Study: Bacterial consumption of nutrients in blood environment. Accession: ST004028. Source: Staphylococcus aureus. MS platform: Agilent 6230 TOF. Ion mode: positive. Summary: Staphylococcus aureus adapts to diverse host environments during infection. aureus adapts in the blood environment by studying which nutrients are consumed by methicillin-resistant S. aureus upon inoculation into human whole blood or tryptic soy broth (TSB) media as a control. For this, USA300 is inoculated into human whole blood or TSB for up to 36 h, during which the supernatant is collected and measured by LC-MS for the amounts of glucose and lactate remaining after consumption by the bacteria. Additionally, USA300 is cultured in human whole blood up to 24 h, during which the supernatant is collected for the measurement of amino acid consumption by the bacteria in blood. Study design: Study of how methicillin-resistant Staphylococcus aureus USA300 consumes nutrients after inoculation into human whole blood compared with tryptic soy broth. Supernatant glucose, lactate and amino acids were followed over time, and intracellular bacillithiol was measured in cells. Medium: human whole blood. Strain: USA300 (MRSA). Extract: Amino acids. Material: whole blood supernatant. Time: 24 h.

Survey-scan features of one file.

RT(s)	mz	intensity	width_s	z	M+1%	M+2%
99	260.164	9.5e3	8	-	-	-
99	533.290	9.0e3	5	-	-	-
99	512.303	8.9e3	4	-	-	-
99	310.207	8.6e3	9	-	-	-
99	379.055	8.5e3	5	-	-	-
99	470.111	7.7e3	9	-	-	-
99	400.132	7.0e3	11	-	-	-
99	526.311	7.0e3	5	-	-	-
100	134.084	3.2e4	5	-	-	-
100	262.182	2.8e4	49	-	-	-
100	236.120	2.6e4	5	-	-	-
100	274.277	2.3e4	8	-	-	-
100	399.310	2.2e4	14	-	-	-
100	357.075	1.6e4	10	-	-	-
100	711.094	1.4e4	22	-	-	-
100	201.085	1.2e4	8	-	-	-
100	286.112	1.1e4	5	-	-	-
100	499.308	1.0e4	5	-	-	-
100	176.087	9.9e3	7	-	-	-
100	503.166	9.5e3	4	-	-	-
100	212.070	9.2e3	6	-	-	-
100	469.121	7.9e3	7	-	-	-
100	239.225	7.3e3	8	-	-	-
100	491.311	7.0e3	9	-	-	-
100	395.359	7.0e3	19	-	-	-
100	260.103	6.4e3	4	-	-	-
101	769.154	2.9e4	20	1	34	-
101	215.175	2.3e4	5	-	-	-
101	478.291	1.6e4	10	-	-	-
101	439.258	1.0e4	6	-	-	-
101	472.195	7.9e3	9	-	-	-
102	112.999	3.6e4	8	-	-	-
102	532.394	1.9e4	17	1	42	-
102	440.243	1.3e4	10	-	-	-
102	517.246	1.2e4	15	-	-	-
102	211.088	1.1e4	5	-	-	-
102	319.244	1.1e4	9	-	-	-
102	137.109	9.7e3	4	-	-	-
102	388.260	7.3e3	9	-	-	-
102	660.314	7.0e3	9	-	-	-
